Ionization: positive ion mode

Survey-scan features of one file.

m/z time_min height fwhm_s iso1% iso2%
362.934 17.22 1.0e2 10 - -
838.861 17.22 6.0e1 6 - -
800.789 17.22 3.3e1 10 - -
673.891 17.22 2.9e1 7 - -
565.554 17.23 1.1e2 10 - -
702.699 17.23 1.1e2 3 - -
677.668 17.23 1.1e2 13 - -
700.679 17.23 1.0e2 8 - -
714.700 17.23 9.6e1 6 - -
689.681 17.23 9.5e1 7 - -
712.683 17.23 7.2e1 5 - -
511.503 17.23 5.3e1 3 - -
507.473 17.23 5.0e1 14 - -
767.758 17.23 3.6e1 3 - -
487.373 17.23 9.1e1 8 - -
413.284 17.23 9.0e1 4 - -
506.483 17.23 6.0e1 6 - -
355.289 17.23 5.0e1 4 - -
543.452 17.24 4.5e1 4 - -
684.219 17.24 3.1e1 4 - -
718.718 17.25 9.5e1 6 - -
496.493 17.25 8.0e1 7 - -
727.664 17.25 4.9e1 4 - -
560.522 17.26 1.0e2 6 - -
443.341 17.26 9.4e1 11 - -
713.664 17.26 6.5e1 4 - -
556.581 17.26 5.9e1 6 - -
709.618 17.26 4.6e1 4 - -
491.440 17.26 3.5e1 3 - -
614.569 17.27 1.2e2 7 - -
547.505 17.27 7.8e1 4 - -
489.418 17.27 4.4e1 4 - -
818.826 17.27 2.4e1 3 - -
645.610 17.28 1.2e2 5 - -
651.649 17.28 1.1e2 4 - -
643.587 17.28 9.9e1 7 - -
584.608 17.28 8.7e1 4 - -
802.804 17.28 5.9e1 6 - -
525.514 17.28 5.8e1 4 - -
706.723 17.28 1.0e2 10 - -
534.501 17.28 1.0e2 4 - -
732.740 17.28 7.7e1 4 - -
730.738 17.28 7.5e1 4 - -
702.686 17.29 9.5e1 3 - -
399.320 17.29 9.4e1 5 - -
643.599 17.29 9.2e1 12 - -
144.989 17.29 8.8e1 19 - -
742.509 17.29 7.6e1 9 - -
480.452 17.29 4.9e1 5 - -
565.545 17.30 1.1e2 5 - -
413.285 17.30 8.1e1 4 - -
523.510 17.30 7.3e1 10 - -
737.739 17.30 3.8e1 4 - -
575.425 17.30 3.8e1 4 - -
774.783 17.30 3.4e1 6 - -
488.417 17.30 2.8e1 4 - -
577.541 17.31 1.0e2 7 - -
487.365 17.31 9.3e1 5 - -
503.440 17.31 3.3e1 5 - -
790.758 17.31 2.9e1 6 - -
551.531 17.32 9.1e1 5 - -
698.656 17.32 8.3e1 9 - -
572.528 17.32 7.6e1 7 - -
764.533 17.32 6.0e1 4 - -
542.567 17.32 5.3e1 2 - -
673.644 17.33 9.9e1 6 - -
712.661 17.33 6.4e1 8 - -
715.678 17.33 5.9e1 6 - -
657.609 17.34 9.3e1 7 - -
597.627 17.34 7.4e1 5 - -
541.543 17.34 7.1e1 4 - -
701.683 17.34 6.4e1 5 - -
509.488 17.34 4.6e1 6 - -
756.764 17.34 4.6e1 4 - -
465.406 17.34 2.8e1 5 - -
670.633 17.34 9.7e1 7 - -
640.598 17.34 8.2e1 3 - -
669.620 17.34 8.1e1 4 - -
514.537 17.34 6.1e1 3 - -
740.705 17.34 5.4e1 4 - -
505.454 17.34 3.9e1 4 - -
719.625 17.34 3.5e1 4 - -
603.561 17.35 1.1e2 5 - -
663.674 17.35 1.0e2 5 - -
478.440 17.35 3.9e1 5 - -
754.707 17.35 3.8e1 6 - -
479.416 17.35 2.6e1 4 - -
631.590 17.36 1.1e2 11 - -
553.546 17.36 9.9e1 8 - -
641.584 17.36 7.0e1 5 - -
612.601 17.37 1.0e2 4 - -
520.491 17.37 9.4e1 8 - -
702.873 17.37 7.5e1 3 - -
685.446 17.38 9.4e1 6 51 -
535.506 17.38 7.6e1 11 - -
525.521 17.38 7.0e1 4 - -
487.360 17.38 6.5e1 6 - -
642.601 17.39 1.1e2 10 - -
563.541 17.39 9.8e1 6 - -
352.360 17.39 9.4e1 4 - -
